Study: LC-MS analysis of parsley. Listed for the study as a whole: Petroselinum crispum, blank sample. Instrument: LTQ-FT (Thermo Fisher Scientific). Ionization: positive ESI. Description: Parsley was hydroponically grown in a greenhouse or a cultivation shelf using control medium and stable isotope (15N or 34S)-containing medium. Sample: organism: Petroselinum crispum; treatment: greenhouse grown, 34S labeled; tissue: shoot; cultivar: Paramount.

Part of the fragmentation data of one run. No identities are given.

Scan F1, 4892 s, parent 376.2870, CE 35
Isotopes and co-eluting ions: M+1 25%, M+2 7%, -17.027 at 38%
359.263 <78>, 345.168 <421>, 341.149 <999>, 332.187 <664>, 331.186 <904>, 330.204 <550>, 320.235 <745>, 319.274 <194>, 313.320 <210>, 290.811 <225>, 288.154 <388>, 284.980 <254>, 281.984 <384>, 281.186 <441>, 278.710 <132>, 263.214 <101>, 258.028 <285>, 254.110 <238>, 252.114 <781>, 246.063 <291>, 209.150 <260>, 174.995 <446>, 168.906 <761>, 151.188 <255>, 134.971 <253>, 108.851 <164>

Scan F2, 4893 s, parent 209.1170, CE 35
194.010 <999>, 181.035 <118>, 177.052 <81>, 167.986 <391>

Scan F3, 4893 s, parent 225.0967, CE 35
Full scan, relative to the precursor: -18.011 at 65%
210.178 <136>, 209.068 <151>, 208.168 <97>, 207.072 <999>, 197.141 <67>, 193.133 <74>, 188.983 <165>, 183.995 <728>, 182.960 <259>, 180.997 <20>, 178.979 <67>, 177.169 <50>, 169.009 <140>, 164.975 <76>, 163.075 <87>, 154.981 <28>, 153.010 <43>, 151.015 <65>, 146.939 <77>, 137.059 <24>, 133.025 <50>, 128.929 <30>, 123.006 <28>, 112.880 <21>, 111.024 <38>, 105.012 <54>, 95.071 <27>, 83.871 <24>

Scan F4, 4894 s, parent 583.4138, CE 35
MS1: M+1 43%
566.486 <179>, 565.636 <263>, 548.667 <44>, 547.510 <27>, 509.410 <40>, 492.398 <999>, 491.355 <554>, 478.205 <39>, 426.342 <73>, 425.312 <83>, 400.417 <51>, 399.437 <45>, 386.341 <31>, 379.438 <32>, 377.241 <68>, 375.217 <35>, 359.242 <26>, 357.348 <26>, 331.112 <49>, 275.118 <27>, 261.134 <32>, 222.103 <41>, 221.138 <190>, 210.066 <29>, 209.149 <50>, 207.104 <50>, 196.183 <28>, 185.191 <29>

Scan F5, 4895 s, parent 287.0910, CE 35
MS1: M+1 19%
269.202 <23>, 215.119 <22>, 203.068 <999>, 202.104 <77>, 200.955 <48>

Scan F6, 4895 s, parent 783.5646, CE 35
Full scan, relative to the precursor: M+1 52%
767.516 <51>, 766.908 <118>, 752.282 <28>, 751.353 <44>, 739.192 <67>, 711.172 <44>, 708.449 <50>, 653.153 <41>, 649.914 <36>, 645.341 <29>, 623.560 <999>, 622.513 <341>, 615.584 <36>, 605.201 <191>, 579.606 <32>, 577.456 <31>, 533.057 <47>, 518.964 <28>, 508.264 <40>, 504.536 <54>, 498.952 <35>, 467.696 <34>, 431.397 <42>, 374.163 <36>, 366.783 <31>, 365.137 <30>, 341.084 <38>, 306.956 <29>

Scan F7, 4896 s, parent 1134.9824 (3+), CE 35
1917.235 <177>, 1731.995 <292>, 1515.496 <338>, 1506.483 <261>, 1458.483 <999>, 1412.847 <235>, 1365.126 <304>, 1364.288 <357>, 1302.123 <182>, 1283.711 <571>, 1282.682 <527>, 1271.956 <641>, 1209.803 <451>, 1181.042 <366>, 1117.133 <210>, 1079.487 <315>, 1070.244 <496>, 1051.861 <349>, 1051.032 <739>, 986.469 <266>, 958.806 <420>, 953.832 <219>, 933.143 <227>, 822.412 <406>, 820.227 <391>, 600.527 <248>, 570.399 <184>, 471.084 <331>

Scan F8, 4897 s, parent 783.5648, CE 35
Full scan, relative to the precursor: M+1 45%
767.370 <247>, 749.240 <52>, 727.153 <72>, 725.368 <70>, 709.609 <45>, 704.531 <41>, 698.449 <33>, 696.128 <66>, 662.624 <57>, 651.407 <32>, 647.810 <96>, 628.045 <35>, 623.326 <999>, 622.263 <190>, 605.352 <214>, 587.398 <42>, 573.030 <32>, 541.140 <32>, 529.268 <61>, 503.580 <122>, 495.420 <49>, 449.067 <47>, 429.243 <39>, 415.392 <89>, 409.328 <55>, 403.365 <34>, 389.257 <82>, 325.286 <43>

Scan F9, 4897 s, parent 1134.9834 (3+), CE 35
1732.372 <121>, 1557.391 <100>, 1515.200 <216>, 1459.114 <603>, 1458.385 <999>, 1449.944 <448>, 1440.712 <237>, 1416.355 <227>, 1415.104 <454>, 1302.545 <106>, 1283.603 <396>, 1282.660 <602>, 1180.623 <238>, 1122.446 <210>, 1074.508 <182>, 1051.116 <338>, 1038.363 <100>, 1005.411 <241>, 994.435 <144>, 972.873 <226>, 958.810 <137>, 936.776 <145>, 923.194 <130>, 825.638 <140>, 807.173 <245>, 756.221 <139>, 631.595 <144>, 377.494 <137>

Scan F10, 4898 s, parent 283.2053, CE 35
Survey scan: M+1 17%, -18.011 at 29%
265.176 <999>, 255.210 <149>, 240.992 <105>, 239.223 <55>, 237.125 <240>, 225.235 <187>, 223.193 <170>, 213.187 <47>, 211.111 <40>, 209.190 <117>, 195.152 <50>, 191.228 <101>, 189.044 <36>, 187.237 <40>, 177.035 <48>, 175.070 <44>, 173.112 <149>, 170.982 <77>, 161.087 <49>, 159.090 <67>, 149.102 <110>, 147.121 <49>, 144.993 <74>, 135.066 <103>, 121.118 <62>, 119.016 <54>, 109.002 <64>, 94.937 <43>

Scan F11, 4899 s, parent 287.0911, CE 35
269.170 <28>, 268.182 <20>, 215.107 <26>, 202.968 <999>, 202.170 <90>, 200.992 <33>

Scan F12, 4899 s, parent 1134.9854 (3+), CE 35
1501.612 <174>, 1487.002 <150>, 1459.527 <608>, 1458.583 <708>, 1441.036 <793>, 1417.928 <168>, 1409.291 <157>, 1408.451 <746>, 1365.132 <436>, 1364.375 <543>, 1304.243 <197>, 1303.532 <243>, 1284.846 <373>, 1283.646 <786>, 1282.881 <999>, 1182.315 <360>, 1181.194 <560>, 1107.937 <240>, 1107.105 <164>, 1051.972 <148>, 1051.167 <163>, 1050.550 <960>, 1044.818 <230>, 1004.517 <310>, 958.925 <445>, 924.396 <356>, 816.447 <168>, 489.237 <200>

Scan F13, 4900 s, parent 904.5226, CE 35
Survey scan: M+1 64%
886.455 <497>, 869.331 <375>, 868.653 <327>, 860.485 <764>, 844.781 <465>, 830.646 <463>, 827.097 <383>, 801.960 <326>, 792.638 <207>, 790.474 <366>, 781.049 <187>, 779.273 <542>, 770.889 <247>, 742.474 <207>, 706.003 <325>, 689.326 <999>, 611.473 <306>, 558.135 <323>, 542.173 <386>, 519.341 <527>, 491.336 <168>, 440.311 <264>, 309.076 <469>, 295.140 <268>

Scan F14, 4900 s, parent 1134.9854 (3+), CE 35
1460.120 <250>, 1458.572 <999>, 1440.835 <373>, 1415.370 <286>, 1408.435 <260>, 1407.456 <200>, 1364.994 <672>, 1283.391 <605>, 1282.470 <552>, 1210.288 <217>, 1209.639 <255>, 1190.117 <270>, 1181.629 <277>, 1181.005 <843>, 1117.901 <177>, 1107.670 <462>, 1050.918 <487>, 1043.388 <322>, 1042.116 <352>, 1037.965 <247>, 995.227 <160>, 985.742 <203>, 973.569 <408>, 958.673 <468>, 867.246 <201>, 833.601 <160>, 587.793 <235>, 374.272 <166>

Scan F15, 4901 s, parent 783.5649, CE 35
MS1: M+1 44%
767.270 <24>, 766.212 <26>, 664.284 <27>, 657.239 <23>, 622.382 <999>, 604.380 <167>, 587.505 <33>, 529.485 <21>, 504.437 <23>, 404.223 <31>

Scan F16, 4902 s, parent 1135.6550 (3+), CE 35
1854.203 <151>, 1557.538 <112>, 1472.523 <134>, 1459.375 <179>, 1458.478 <886>, 1440.887 <509>, 1440.241 <314>, 1416.683 <167>, 1415.661 <211>, 1414.947 <125>, 1408.260 <145>, 1364.503 <425>, 1303.244 <221>, 1283.061 <999>, 1209.691 <434>, 1181.000 <444>, 1063.885 <156>, 1051.322 <132>, 1050.481 <172>, 1038.676 <227>, 994.451 <544>, 973.377 <111>, 959.050 <534>, 951.243 <118>, 923.217 <138>, 867.223 <419>, 766.677 <109>, 358.194 <130>

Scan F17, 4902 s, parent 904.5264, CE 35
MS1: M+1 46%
868.972 <756>, 856.757 <332>, 830.760 <412>, 790.620 <410>, 688.201 <640>, 633.744 <492>, 548.429 <332>, 545.466 <999>, 521.413 <450>, 515.325 <489>, 474.910 <464>

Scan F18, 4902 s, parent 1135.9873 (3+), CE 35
1531.806 <156>, 1515.061 <360>, 1458.773 <476>, 1441.195 <529>, 1440.416 <722>, 1416.405 <209>, 1415.619 <453>, 1407.783 <401>, 1363.697 <260>, 1283.854 <404>, 1283.129 <720>, 1210.636 <827>, 1209.471 <894>, 1181.852 <363>, 1181.021 <999>, 1070.425 <194>, 1051.491 <190>, 994.695 <781>, 985.892 <173>, 985.246 <397>, 958.686 <653>, 932.951 <170>, 866.460 <184>, 839.734 <281>, 822.422 <373>, 821.256 <199>, 820.008 <210>, 471.254 <207>

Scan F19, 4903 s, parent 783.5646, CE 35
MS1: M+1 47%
766.377 <24>, 622.359 <999>, 605.498 <20>, 604.441 <150>, 587.813 <30>

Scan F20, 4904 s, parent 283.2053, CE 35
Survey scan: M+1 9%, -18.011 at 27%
265.149 <999>, 255.220 <137>, 247.120 <95>, 237.087 <201>, 227.215 <61>, 225.192 <153>, 223.213 <125>, 209.205 <91>, 195.179 <61>, 191.101 <154>, 187.033 <50>, 183.100 <41>, 177.104 <55>, 175.134 <39>, 173.116 <167>, 170.994 <83>, 169.099 <44>, 159.073 <52>, 157.161 <55>, 149.089 <277>, 145.014 <58>, 135.068 <144>, 133.036 <50>, 122.959 <37>, 121.038 <69>, 118.923 <49>, 109.059 <52>, 94.962 <47>

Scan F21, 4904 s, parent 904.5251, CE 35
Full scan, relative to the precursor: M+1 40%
886.430 <999>, 844.744 <810>, 827.305 <433>, 778.378 <464>, 770.195 <563>, 742.167 <380>, 735.561 <594>, 707.656 <226>, 689.469 <463>, 604.086 <596>, 533.403 <415>, 516.370 <348>, 423.030 <496>, 331.080 <810>, 310.220 <679>

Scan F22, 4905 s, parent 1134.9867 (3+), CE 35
1566.660 <349>, 1515.435 <227>, 1459.969 <305>, 1459.112 <999>, 1441.577 <256>, 1440.700 <633>, 1417.344 <232>, 1416.553 <204>, 1415.833 <342>, 1408.272 <182>, 1365.232 <289>, 1304.280 <245>, 1301.689 <187>, 1283.324 <388>, 1282.515 <210>, 1209.817 <747>, 1209.072 <317>, 1180.929 <312>, 1051.168 <568>, 1050.496 <232>, 995.740 <228>, 994.455 <595>, 986.255 <323>, 958.962 <181>, 923.087 <321>, 748.665 <234>, 696.508 <164>, 471.332 <187>

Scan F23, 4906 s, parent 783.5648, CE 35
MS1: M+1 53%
766.164 <34>, 622.379 <999>, 604.353 <158>, 504.536 <27>, 478.167 <21>

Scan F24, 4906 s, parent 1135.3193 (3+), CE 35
1506.424 <111>, 1487.192 <90>, 1461.207 <359>, 1459.123 <97>, 1458.313 <741>, 1440.839 <126>, 1416.286 <257>, 1365.324 <126>, 1283.071 <392>, 1209.695 <602>, 1180.699 <83>, 1122.950 <104>, 1116.384 <75>, 1096.510 <259>, 1051.139 <411>, 1044.314 <119>, 994.855 <68>, 979.010 <105>, 972.558 <999>, 967.395 <185>, 961.140 <198>, 958.672 <133>, 838.076 <90>, 821.468 <284>, 631.132 <105>, 563.382 <105>, 447.337 <91>, 338.469 <185>

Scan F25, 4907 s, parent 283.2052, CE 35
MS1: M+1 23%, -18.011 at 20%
267.053 <64>, 265.319 <999>, 264.711 <49>, 255.166 <136>, 253.108 <43>, 247.181 <51>, 241.172 <54>, 237.139 <181>, 225.199 <161>, 223.143 <122>, 213.103 <47>, 209.104 <90>, 197.163 <46>, 195.127 <60>, 191.119 <122>, 183.087 <51>, 173.032 <187>, 171.105 <54>, 169.092 <46>, 165.062 <54>, 163.140 <50>, 159.206 <85>, 149.125 <212>, 144.914 <89>, 134.885 <173>, 120.931 <44>, 118.986 <90>, 109.036 <64>

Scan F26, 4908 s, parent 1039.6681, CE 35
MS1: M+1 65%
980.488 <23>, 623.228 <61>, 534.435 <56>, 520.354 <999>, 502.444 <312>

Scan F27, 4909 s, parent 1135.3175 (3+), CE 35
1852.843 <137>, 1486.024 <276>, 1459.959 <127>, 1458.243 <702>, 1450.330 <236>, 1441.199 <242>, 1440.468 <808>, 1407.642 <292>, 1303.568 <136>, 1302.306 <200>, 1209.291 <999>, 1107.497 <195>, 1085.761 <260>, 1051.029 <262>, 1040.253 <228>, 1038.160 <222>, 994.332 <194>, 985.396 <259>, 972.459 <219>, 958.604 <184>, 918.443 <285>, 916.248 <227>, 891.708 <318>, 825.630 <134>, 798.951 <169>, 569.811 <259>, 500.365 <142>, 470.311 <219>

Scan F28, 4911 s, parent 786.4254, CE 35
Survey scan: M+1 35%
624.436 <999>, 606.406 <139>

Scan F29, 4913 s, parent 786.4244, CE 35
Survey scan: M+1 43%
624.294 <999>, 606.379 <167>

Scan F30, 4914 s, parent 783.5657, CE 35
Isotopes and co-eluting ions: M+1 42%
774.712 <103>, 765.648 <535>, 764.573 <186>, 750.114 <153>, 736.226 <145>, 729.232 <98>, 709.428 <98>, 705.470 <104>, 651.099 <147>, 633.369 <154>, 610.172 <171>, 607.556 <123>, 589.286 <109>, 569.357 <141>, 539.484 <222>, 535.165 <117>, 526.311 <133>, 521.349 <999>, 503.299 <560>, 502.212 <116>, 499.565 <190>, 495.324 <110>, 460.352 <97>, 443.769 <225>, 403.016 <175>, 397.459 <177>, 325.255 <177>, 271.033 <122>

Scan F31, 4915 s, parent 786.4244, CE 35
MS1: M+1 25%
624.292 <999>, 606.364 <149>

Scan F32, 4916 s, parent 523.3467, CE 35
505.417 <999>, 504.515 <117>, 503.366 <107>, 465.357 <34>, 186.058 <127>, 185.080 <94>, 184.118 <182>

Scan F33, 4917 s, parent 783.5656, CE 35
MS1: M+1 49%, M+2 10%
765.305 <115>, 751.189 <236>, 727.538 <160>, 724.975 <128>, 723.750 <95>, 711.761 <135>, 700.782 <110>, 650.876 <126>, 637.125 <99>, 620.152 <101>, 618.538 <94>, 611.491 <129>, 599.562 <170>, 585.252 <95>, 571.366 <165>, 563.628 <128>, 535.381 <200>, 521.327 <999>, 505.490 <122>, 503.522 <559>, 502.378 <150>, 457.163 <101>, 434.953 <133>, 389.395 <95>, 388.172 <116>, 377.380 <248>, 365.372 <169>, 364.403 <89>

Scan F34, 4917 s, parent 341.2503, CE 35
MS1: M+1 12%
323.220 <999>, 305.226 <31>, 247.177 <42>, 217.125 <22>, 173.105 <21>, 161.020 <23>, 149.157 <25>, 147.054 <23>, 135.122 <40>, 121.080 <35>

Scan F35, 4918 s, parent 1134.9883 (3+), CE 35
1714.158 <161>, 1515.245 <160>, 1485.696 <176>, 1459.749 <453>, 1458.793 <999>, 1442.815 <164>, 1441.729 <347>, 1440.702 <250>, 1417.404 <379>, 1416.503 <187>, 1408.419 <321>, 1364.606 <513>, 1302.471 <144>, 1284.119 <176>, 1283.100 <608>, 1210.627 <210>, 1209.700 <334>, 1180.939 <371>, 1062.641 <153>, 1051.003 <657>, 995.297 <149>, 994.624 <205>, 987.345 <383>, 959.625 <132>, 922.830 <175>, 867.716 <245>, 822.283 <393>, 816.021 <181>

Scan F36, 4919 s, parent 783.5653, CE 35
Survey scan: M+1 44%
765.614 <52>, 724.216 <54>, 702.813 <69>, 684.321 <58>, 670.903 <244>, 666.582 <145>, 665.483 <58>, 651.185 <360>, 633.604 <67>, 627.284 <76>, 620.458 <40>, 589.170 <49>, 577.392 <111>, 576.350 <46>, 567.544 <42>, 553.511 <64>, 539.960 <109>, 527.148 <43>, 521.410 <355>, 519.225 <58>, 503.450 <999>, 502.157 <61>, 455.340 <56>, 443.480 <58>, 381.378 <85>, 373.455 <43>, 314.293 <58>, 269.007 <40>

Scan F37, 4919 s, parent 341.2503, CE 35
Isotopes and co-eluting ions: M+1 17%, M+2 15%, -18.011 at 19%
323.182 <999>, 305.234 <27>, 247.255 <37>, 173.123 <20>, 160.981 <22>, 149.064 <26>, 147.020 <21>, 135.062 <39>, 120.998 <22>, 109.014 <20>

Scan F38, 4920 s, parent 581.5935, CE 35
572.831 <167>, 570.458 <121>, 564.055 <117>, 563.250 <999>, 544.911 <258>, 543.543 <131>, 535.289 <117>, 523.352 <331>, 522.246 <123>, 521.315 <293>, 520.261 <123>, 519.406 <204>, 517.328 <153>, 512.595 <98>, 508.294 <98>, 507.429 <359>, 500.564 <315>, 445.251 <152>, 418.203 <127>, 411.148 <150>, 408.925 <133>, 397.125 <177>, 395.388 <141>, 377.213 <137>, 301.304 <190>, 205.230 <132>, 196.112 <132>, 177.126 <122>

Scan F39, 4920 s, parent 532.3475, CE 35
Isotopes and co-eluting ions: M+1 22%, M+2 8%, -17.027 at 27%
515.270 <157>, 514.377 <916>, 511.031 <59>, 503.378 <133>, 502.460 <129>, 497.261 <331>, 496.354 <140>, 493.524 <58>, 488.675 <107>, 487.162 <112>, 486.265 <87>, 479.135 <109>, 428.271 <108>, 419.856 <63>, 354.810 <129>, 353.196 <999>, 344.811 <58>, 335.901 <100>, 306.299 <66>, 299.210 <120>, 267.013 <101>, 261.264 <200>, 255.212 <64>, 243.176 <74>, 225.142 <178>, 191.114 <237>, 182.055 <56>, 170.904 <70>

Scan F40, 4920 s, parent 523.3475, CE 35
505.394 <999>, 503.415 <85>, 418.853 <29>, 187.046 <28>, 186.033 <97>, 185.038 <71>, 183.988 <118>

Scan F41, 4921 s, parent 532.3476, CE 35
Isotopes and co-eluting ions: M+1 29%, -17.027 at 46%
523.043 <120>, 514.455 <999>, 513.194 <70>, 503.353 <114>, 502.354 <67>, 497.006 <367>, 488.036 <38>, 486.442 <116>, 444.985 <54>, 443.782 <42>, 439.982 <127>, 421.461 <50>, 407.476 <50>, 400.105 <56>, 353.262 <890>, 348.257 <48>, 325.369 <54>, 269.311 <40>, 264.236 <39>, 263.100 <39>, 261.230 <335>, 257.203 <52>, 243.306 <179>, 239.281 <60>, 234.060 <49>, 229.266 <59>, 223.094 <45>, 193.194 <42>

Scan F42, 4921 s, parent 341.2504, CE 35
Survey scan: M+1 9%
323.220 <999>, 305.287 <24>, 299.329 <21>, 247.278 <46>, 245.268 <24>, 217.139 <20>, 149.057 <31>, 147.040 <26>, 135.061 <37>, 121.045 <22>

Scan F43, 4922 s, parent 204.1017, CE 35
189.010 <999>, 187.985 <83>, 186.043 <37>, 175.993 <36>, 174.078 <41>, 168.018 <36>, 162.976 <57>, 162.103 <23>, 148.025 <32>, 146.982 <53>, 143.994 <61>, 135.104 <21>, 134.082 <22>, 126.087 <41>, 114.006 <22>, 107.010 <34>

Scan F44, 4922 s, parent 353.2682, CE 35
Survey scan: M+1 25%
337.265 <27>, 336.170 <33>, 335.352 <245>, 291.359 <21>, 263.324 <32>, 261.188 <999>, 244.967 <25>, 243.225 <253>, 239.171 <28>, 233.280 <39>, 223.186 <36>, 205.092 <24>, 201.128 <30>, 187.187 <21>, 181.135 <22>, 177.149 <32>, 173.174 <30>, 163.089 <69>, 134.984 <31>, 123.039 <31>, 107.079 <25>, 104.863 <30>

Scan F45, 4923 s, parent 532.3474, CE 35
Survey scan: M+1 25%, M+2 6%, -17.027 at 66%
523.408 <37>, 515.528 <35>, 514.664 <732>, 497.081 <251>, 492.659 <35>, 482.135 <53>, 479.294 <100>, 472.651 <30>, 465.419 <45>, 442.325 <44>, 405.230 <34>, 388.887 <54>, 368.271 <33>, 360.387 <98>, 355.785 <39>, 353.182 <999>, 350.088 <50>, 340.166 <35>, 339.096 <47>, 335.265 <59>, 286.828 <53>, 261.235 <93>, 252.298 <36>, 230.831 <32>, 223.256 <54>, 195.132 <28>, 191.148 <32>, 184.848 <29>

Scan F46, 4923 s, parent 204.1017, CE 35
189.009 <999>, 188.087 <95>, 186.087 <23>, 176.124 <34>, 174.028 <39>, 168.018 <31>, 163.046 <63>, 162.075 <36>, 147.048 <48>, 144.023 <48>, 135.038 <27>, 126.067 <22>

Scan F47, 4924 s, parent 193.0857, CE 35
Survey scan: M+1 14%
175.012 <40>, 164.976 <602>, 162.970 <999>, 161.023 <76>, 151.990 <41>, 150.926 <88>, 138.944 <51>, 136.991 <28>, 135.058 <188>, 132.969 <32>, 107.005 <34>, 105.010 <58>

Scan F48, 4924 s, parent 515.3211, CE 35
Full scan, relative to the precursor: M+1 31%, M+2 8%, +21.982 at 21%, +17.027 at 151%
470.222 <500>, 463.147 <434>, 447.310 <276>, 441.300 <605>, 439.324 <366>, 413.496 <879>, 397.057 <842>, 381.344 <999>, 372.390 <426>, 361.264 <574>, 347.200 <516>, 332.132 <360>, 212.976 <365>

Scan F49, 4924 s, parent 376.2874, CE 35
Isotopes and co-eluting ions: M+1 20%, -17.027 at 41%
366.766 <507>, 362.248 <158>, 361.282 <555>, 359.129 <187>, 357.821 <999>, 340.978 <539>, 332.407 <242>, 320.113 <98>, 318.228 <110>, 301.308 <97>, 300.265 <158>, 285.733 <242>, 285.035 <170>, 264.160 <194>, 262.197 <158>, 255.296 <110>, 244.075 <215>, 241.044 <335>, 234.892 <387>, 226.084 <940>, 173.063 <359>

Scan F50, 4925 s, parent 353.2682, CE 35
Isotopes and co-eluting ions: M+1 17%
336.318 <20>, 335.306 <275>, 317.191 <35>, 297.256 <22>, 279.184 <162>, 263.278 <25>, 261.188 <999>, 245.269 <21>, 243.158 <274>, 205.154 <29>, 187.089 <51>, 177.124 <53>, 173.134 <36>, 162.994 <41>, 160.972 <24>, 159.049 <23>, 151.170 <35>, 149.064 <39>, 144.963 <34>, 137.043 <23>, 135.016 <33>, 122.999 <41>, 121.044 <20>

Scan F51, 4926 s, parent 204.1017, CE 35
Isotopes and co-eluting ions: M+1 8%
189.053 <999>, 188.030 <67>, 186.004 <32>, 175.995 <30>, 174.000 <42>, 168.005 <27>, 163.088 <39>, 162.091 <23>, 148.093 <22>, 147.017 <47>, 143.979 <33>, 126.049 <28>, 106.908 <32>
